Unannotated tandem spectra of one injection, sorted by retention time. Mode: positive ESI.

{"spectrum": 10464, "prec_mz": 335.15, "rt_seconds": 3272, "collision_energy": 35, "mz": [251.0764,271.2100,278.9209,289.0826,293.3260,299.1721,307.1456,317.1849], "RelativeIntensity": [8,5,12,13,5,13,10,100]}

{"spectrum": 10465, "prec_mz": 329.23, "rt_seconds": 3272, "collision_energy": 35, "mz": [275.2430,293.2971,311.1915], "RelativeIntensity": [7,22,100]}

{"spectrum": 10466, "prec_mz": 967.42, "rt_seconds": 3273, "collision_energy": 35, "mz": [805.1128,812.2253,944.4528,957.2664], "RelativeIntensity": [100,56,36,32]}

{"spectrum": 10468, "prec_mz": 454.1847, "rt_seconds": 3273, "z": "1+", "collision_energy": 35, "mz": [436.2116], "RelativeIntensity": [100]}

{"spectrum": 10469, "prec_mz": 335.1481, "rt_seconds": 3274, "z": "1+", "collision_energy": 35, "mz": [187.1558,279.1133,289.0983,293.1083,299.1867,307.1570,317.1502], "RelativeIntensity": [4,7,21,6,5,6,100]}

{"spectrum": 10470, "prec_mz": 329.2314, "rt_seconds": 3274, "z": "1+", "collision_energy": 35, "mz": [225.1082,275.2617,293.1666,311.0986], "RelativeIntensity": [5,8,20,100]}

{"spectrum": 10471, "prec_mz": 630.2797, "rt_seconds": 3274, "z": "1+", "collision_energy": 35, "mz": [436.4462,449.8890,453.3611,454.3592,455.9615,466.3866,468.4581,476.3999,484.1990,518.8945,589.1992,593.3158,612.3869,617.4836], "RelativeIntensity": [23,11,9,20,8,72,100,7,62,7,13,20,18,7]}

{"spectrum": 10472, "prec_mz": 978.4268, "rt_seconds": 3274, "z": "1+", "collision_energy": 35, "mz": [287.0022,403.0174,555.8976,588.9863,607.2993,703.4514,774.7109,816.2284], "RelativeIntensity": [15,14,18,15,100,52,31,14]}

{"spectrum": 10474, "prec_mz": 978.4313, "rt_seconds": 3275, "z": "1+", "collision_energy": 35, "mz": [403.1689,423.2051,633.9538,675.3746,686.1643,703.4080,746.2065,774.2838,852.0808,870.4910,934.3889,938.9832,960.1799,964.4545], "RelativeIntensity": [24,14,13,8,16,17,10,100,13,30,13,13,16,9]}

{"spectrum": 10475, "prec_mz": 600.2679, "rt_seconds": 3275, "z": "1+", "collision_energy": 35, "mz": [420.4933,436.4391,438.2983,453.5295,454.3848,582.2545], "RelativeIntensity": [16,24,100,5,19,11]}

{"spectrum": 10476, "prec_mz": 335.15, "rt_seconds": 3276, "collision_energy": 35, "mz": [187.1959,275.1163,279.0629,289.2101,293.1746,299.1683,307.0575,317.1251], "RelativeIntensity": [6,4,7,21,10,8,7,100]}

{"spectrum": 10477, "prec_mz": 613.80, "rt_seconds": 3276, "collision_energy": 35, "mz": [433.2878,443.2425,449.3242,480.4549,493.3394,511.4504,517.1271,523.3525,525.6297,553.4868,555.6343,595.1230,595.8571,596.5680], "RelativeIntensity": [16,24,28,26,32,18,32,15,36,27,17,100,71,59]}

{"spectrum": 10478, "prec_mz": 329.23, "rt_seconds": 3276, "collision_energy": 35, "mz": [275.2448,293.2796,311.1528], "RelativeIntensity": [7,23,100]}

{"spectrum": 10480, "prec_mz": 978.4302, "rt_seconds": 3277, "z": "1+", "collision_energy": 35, "mz": [403.3014,528.3079,552.0137,553.8881,556.2859,607.2454,649.4738,703.3348,734.4177,756.3925,774.2680,942.4270,954.1008,960.2454], "RelativeIntensity": [54,11,10,25,59,61,11,36,12,11,100,6,6,17]}

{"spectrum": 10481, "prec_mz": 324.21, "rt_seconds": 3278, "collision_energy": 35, "mz": [268.2185], "RelativeIntensity": [100]}

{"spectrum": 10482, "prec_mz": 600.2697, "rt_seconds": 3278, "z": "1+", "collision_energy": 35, "mz": [420.3280,436.4365,438.2885,453.7451,454.3966,582.3821], "RelativeIntensity": [24,40,100,4,26,5]}

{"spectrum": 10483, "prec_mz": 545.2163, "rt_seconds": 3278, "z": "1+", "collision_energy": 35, "mz": [509.2833,527.2662], "RelativeIntensity": [8,100]}

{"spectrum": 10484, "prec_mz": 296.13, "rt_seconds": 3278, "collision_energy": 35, "mz": [212.1169,226.1339,250.2736,254.1216,255.1284,263.1648,268.1133,278.1894], "RelativeIntensity": [43,5,7,5,7,5,79,100]}

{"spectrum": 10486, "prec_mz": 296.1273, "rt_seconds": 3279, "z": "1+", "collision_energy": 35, "mz": [212.0416,226.1080,250.1393,255.0094,268.1124,278.1353], "RelativeIntensity": [41,6,6,5,73,100]}

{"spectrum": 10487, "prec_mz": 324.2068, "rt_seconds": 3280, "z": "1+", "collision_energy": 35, "mz": [268.2135], "RelativeIntensity": [100]}

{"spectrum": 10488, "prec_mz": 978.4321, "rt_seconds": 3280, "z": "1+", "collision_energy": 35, "mz": [403.1914,404.1105,475.3432,556.3100,591.2487,608.1849,676.1713,703.7707,704.4522,774.2092,775.2997,783.1860,940.9910,961.0410], "RelativeIntensity": [23,31,14,37,20,26,16,25,44,79,100,30,63,69]}

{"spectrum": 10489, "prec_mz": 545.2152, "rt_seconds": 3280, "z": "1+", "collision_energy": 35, "mz": [309.3226,509.5297,527.2411,528.7772], "RelativeIntensity": [10,5,100,4]}

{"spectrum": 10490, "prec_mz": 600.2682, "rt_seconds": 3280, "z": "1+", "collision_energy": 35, "mz": [420.4980,436.3785,438.4032,454.3294], "RelativeIntensity": [17,25,100,21]}

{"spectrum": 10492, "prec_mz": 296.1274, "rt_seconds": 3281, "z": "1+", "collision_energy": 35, "mz": [212.1106,226.0902,250.2207,254.1779,255.0259,268.2074,278.1149], "RelativeIntensity": [54,4,10,4,9,100,98]}

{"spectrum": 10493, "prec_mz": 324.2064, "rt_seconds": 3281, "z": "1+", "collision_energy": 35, "mz": [212.1754,268.1154], "RelativeIntensity": [4,100]}

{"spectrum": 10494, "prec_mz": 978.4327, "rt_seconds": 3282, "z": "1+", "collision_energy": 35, "mz": [332.3251,556.1176,590.2339,607.8934,608.7082,702.7496,703.7584,704.6076,759.1326,774.3857,775.3630,786.4566,961.4189,962.3260], "RelativeIntensity": [20,31,10,50,9,11,15,17,9,84,100,16,49,17]}

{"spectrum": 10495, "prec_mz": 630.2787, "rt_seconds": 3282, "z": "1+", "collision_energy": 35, "mz": [419.2316,436.3433,447.9198,450.5284,454.4478,466.3263,468.3286,484.3941,491.6775,503.2980,516.2055,539.7648,586.4116,612.2888], "RelativeIntensity": [4,13,4,22,7,59,100,48,9,4,4,6,8,13]}

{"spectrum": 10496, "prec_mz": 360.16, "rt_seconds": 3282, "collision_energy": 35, "mz": [325.0809,329.3262,342.2935,342.9516], "RelativeIntensity": [39,5,30,100]}

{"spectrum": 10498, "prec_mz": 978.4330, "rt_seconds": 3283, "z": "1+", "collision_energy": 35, "mz": [403.3523,511.5007,529.1757,556.2343,607.5032,608.2940,683.6315,689.7312,703.2021,704.2497,721.4242,774.4204,775.2463,804.3968], "RelativeIntensity": [34,16,16,40,28,19,14,17,50,15,22,35,100,36]}

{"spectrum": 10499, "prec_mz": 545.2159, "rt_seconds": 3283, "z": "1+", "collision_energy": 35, "mz": [309.3611,509.4352,527.3115], "RelativeIntensity": [5,10,100]}

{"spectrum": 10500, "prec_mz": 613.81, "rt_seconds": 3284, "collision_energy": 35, "mz": [339.3041,357.2899,433.1508,451.0782,468.5356,491.8943,493.4790,523.4181,551.1323,570.3090,577.1530,578.3132,595.1884,596.2919], "RelativeIntensity": [20,24,53,20,22,20,22,19,19,21,18,36,100,93]}

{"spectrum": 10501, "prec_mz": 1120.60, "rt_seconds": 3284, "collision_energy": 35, "mz": [440.0563,812.9429,921.9751,940.6331,946.1508,989.7351,1034.5576,1077.5657,1095.9227], "RelativeIntensity": [27,26,27,13,26,26,30,77,100]}

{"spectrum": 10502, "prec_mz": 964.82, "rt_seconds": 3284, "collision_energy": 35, "mz": [378.8029], "RelativeIntensity": [100]}

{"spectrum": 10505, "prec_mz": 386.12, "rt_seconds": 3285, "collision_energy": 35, "mz": [160.9641,191.0377,192.0783,193.1065,277.8479,324.9325,326.0752,350.1187,367.3801,368.2233], "RelativeIntensity": [6,100,25,22,5,5,6,20,20,55]}

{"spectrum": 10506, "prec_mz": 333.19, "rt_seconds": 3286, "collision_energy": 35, "mz": [127.0401,144.9037,171.0614,186.7858,205.0358,259.2180,273.1498,287.1850,297.1982,305.0493,311.1368,314.9966,316.1291,318.3622], "RelativeIntensity": [10,4,20,9,25,4,10,10,19,6,9,100,14,5]}

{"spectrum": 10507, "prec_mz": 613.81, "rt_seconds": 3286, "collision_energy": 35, "mz": [376.8563,417.4884,463.4986,497.4066,515.2905,520.1915,523.4094,552.4887,569.1815,575.0363,578.0782,589.2625,596.0920,597.5744], "RelativeIntensity": [21,16,17,52,17,21,15,17,37,21,17,14,100,30]}

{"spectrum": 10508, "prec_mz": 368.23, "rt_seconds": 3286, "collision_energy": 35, "mz": [188.8649,332.1897,333.0332,350.1505,351.0375], "RelativeIntensity": [17,11,100,18,12]}

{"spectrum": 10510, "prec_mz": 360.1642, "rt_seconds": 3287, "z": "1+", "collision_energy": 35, "mz": [325.1413,342.2834,343.0487], "RelativeIntensity": [40,23,100]}

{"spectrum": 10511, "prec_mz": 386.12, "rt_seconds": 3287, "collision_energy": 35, "mz": [161.0255,191.0031,192.0467,193.0890,296.0736,325.2131,350.3094,356.3063,367.4556,368.2299], "RelativeIntensity": [4,100,26,23,6,4,25,8,23,45]}

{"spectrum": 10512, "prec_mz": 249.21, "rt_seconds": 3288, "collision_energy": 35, "mz": [100.9717,114.8700,116.9382,135.0392,173.0282,174.9034,189.1184,203.0085,213.0609,231.0429,240.1469], "RelativeIntensity": [4,32,11,5,100,13,12,17,5,55,4]}

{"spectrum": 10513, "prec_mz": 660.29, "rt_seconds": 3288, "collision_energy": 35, "mz": [466.4261,480.3174,484.4123,498.3289,615.5005,618.4685,628.2299,642.2950], "RelativeIntensity": [100,8,75,31,5,5,5,8]}

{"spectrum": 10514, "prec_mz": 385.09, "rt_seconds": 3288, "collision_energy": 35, "mz": [217.1114,258.9410,264.9981,277.1061,294.9801,306.8975,324.9242,331.0458,338.7401,349.0388,366.3702,367.1978], "RelativeIntensity": [4,14,5,19,49,4,34,4,5,30,37,100]}

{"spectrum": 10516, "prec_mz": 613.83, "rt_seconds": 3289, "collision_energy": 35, "mz": [302.9966,330.0077,372.3321,383.4678,385.0739,427.1822,448.7819,452.1899,467.4780,523.2043,538.0613,560.4996,595.1573,596.2284], "RelativeIntensity": [35,27,43,39,45,46,30,28,38,26,26,28,100,30]}

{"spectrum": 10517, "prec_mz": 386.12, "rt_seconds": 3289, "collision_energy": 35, "mz": [190.9828,192.0467,193.0109,295.0021,296.1793,326.1214,345.2853,349.4205,350.2154,367.8985], "RelativeIntensity": [91,30,24,5,7,7,5,7,32,100]}

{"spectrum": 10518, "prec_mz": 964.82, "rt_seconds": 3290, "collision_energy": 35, "mz": [560.4365,626.4722,765.6921,798.8985,841.3481,881.7134,884.3880,895.1553,925.7648,928.3566,935.1422,940.8425,946.2991,950.2505], "RelativeIntensity": [9,10,7,10,9,7,39,4,13,18,16,7,14,100]}

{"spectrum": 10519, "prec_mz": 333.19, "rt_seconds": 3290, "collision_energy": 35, "mz": [126.9977,135.0159,171.0884,187.1332,205.0640,254.9941,259.1611,261.8534,266.9901,287.1772,291.9711,296.9420,297.6796,315.1573], "RelativeIntensity": [6,5,19,15,18,7,7,6,5,5,9,23,6,100]}

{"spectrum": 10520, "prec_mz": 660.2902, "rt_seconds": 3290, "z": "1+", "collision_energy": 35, "mz": [291.2776,466.2984,480.4172,481.3769,484.3518,486.0179,498.2336,616.2677,642.7217,647.2844], "RelativeIntensity": [6,100,8,7,53,6,31,6,7,6]}

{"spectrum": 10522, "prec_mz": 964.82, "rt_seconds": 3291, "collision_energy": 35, "mz": [451.3760,573.0057,610.0021,654.2940,784.3714,799.1356,819.1829,842.7021,886.3578,892.8809,909.6319,934.7064,945.8616,947.3374], "RelativeIntensity": [23,31,23,52,52,25,25,21,13,22,9,100,56,36]}

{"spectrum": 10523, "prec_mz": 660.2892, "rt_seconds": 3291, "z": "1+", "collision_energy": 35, "mz": [305.1036,466.4724,480.4924,484.2880,496.3202,498.3117,570.6801,612.9656,622.0349,628.4512,636.6341,642.5692], "RelativeIntensity": [7,100,12,65,9,60,4,4,5,7,9,8]}

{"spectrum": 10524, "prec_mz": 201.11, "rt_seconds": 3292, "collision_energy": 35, "mz": [77.0255,123.1505,183.0565,192.1304], "RelativeIntensity": [4,5,100,4]}

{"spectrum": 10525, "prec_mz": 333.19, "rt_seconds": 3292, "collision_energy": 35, "mz": [126.9841,147.0492,153.0746,171.0098,188.8840,204.9694,206.9529,218.9716,235.0868,242.9034,251.2094,279.1871,296.9975,315.1130], "RelativeIntensity": [11,6,6,14,5,13,7,8,7,15,6,11,17,100]}

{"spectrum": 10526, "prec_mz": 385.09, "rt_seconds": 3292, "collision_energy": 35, "mz": [259.0073,264.9473,277.0146,294.3535,295.0525,307.0074,325.0893,336.9346,339.3953,349.0978,366.4286,367.2159], "RelativeIntensity": [8,11,39,11,64,4,43,4,7,22,35,100]}

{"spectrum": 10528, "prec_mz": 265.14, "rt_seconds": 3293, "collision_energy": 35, "mz": [151.1165,163.0717,173.1048,174.9812,181.1293,187.1939,191.1110,201.1351,203.2359,205.0729,208.9845,219.0339,229.1050,247.1271], "RelativeIntensity": [10,16,7,7,16,14,7,23,5,51,60,32,22,100]}

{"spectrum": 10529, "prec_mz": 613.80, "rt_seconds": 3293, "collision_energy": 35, "mz": [339.3641,410.3578,443.2093,450.1899,452.0073,482.7891,486.9358,569.2566,573.0042,578.4560,583.2171,593.3236,595.5261,596.4462], "RelativeIntensity": [19,15,25,13,43,15,14,14,20,19,15,64,100,32]}

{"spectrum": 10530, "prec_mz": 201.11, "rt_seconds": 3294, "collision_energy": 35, "mz": [123.1122,159.0141,159.8582,182.9705,183.8559], "RelativeIntensity": [6,8,6,100,4]}

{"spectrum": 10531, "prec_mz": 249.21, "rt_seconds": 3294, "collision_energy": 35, "mz": [116.9755,172.9041,175.1589,189.1823,203.0320,221.2668,231.2421,239.9569], "RelativeIntensity": [9,100,10,8,6,8,43,4]}

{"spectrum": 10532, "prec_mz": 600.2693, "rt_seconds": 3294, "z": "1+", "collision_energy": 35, "mz": [420.3716,421.3068,436.3669,437.3738,438.3010,439.3231,454.2987,455.3311,481.1357,534.3439,582.7614,583.4370], "RelativeIntensity": [5,11,100,72,65,74,55,55,11,8,15,11]}

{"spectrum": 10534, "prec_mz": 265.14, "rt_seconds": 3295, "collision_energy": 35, "mz": [151.0567,153.0284,163.0361,177.1793,181.0414,185.1731,187.0307,201.1031,205.1192,206.8843,209.0616,219.0576,229.2057,247.0784], "RelativeIntensity": [15,10,14,9,17,6,15,19,46,6,81,31,41,100]}

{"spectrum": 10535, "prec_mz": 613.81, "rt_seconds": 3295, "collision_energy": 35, "mz": [371.7478,411.6978,417.4229,440.9564,449.2633,507.4348,511.2104,523.6157,524.4314,530.3660,550.2642,569.7448,594.7904,595.7615], "RelativeIntensity": [22,11,26,24,14,20,16,15,30,14,11,18,40,100]}

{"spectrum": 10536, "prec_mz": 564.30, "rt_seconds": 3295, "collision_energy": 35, "mz": [179.0391,325.2068,348.9282,365.3984,367.1042,384.9573,393.2612,450.4969,505.2038,520.6403,528.1516,529.2862,546.3353,555.5650], "RelativeIntensity": [7,10,36,7,97,100,12,17,8,13,12,44,41,22]}

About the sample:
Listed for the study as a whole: food metagenome, blank sample
Mass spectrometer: LTQ-FT (Thermo Fisher Scientific)
This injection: food: Honey; organism: food metagenome
Project: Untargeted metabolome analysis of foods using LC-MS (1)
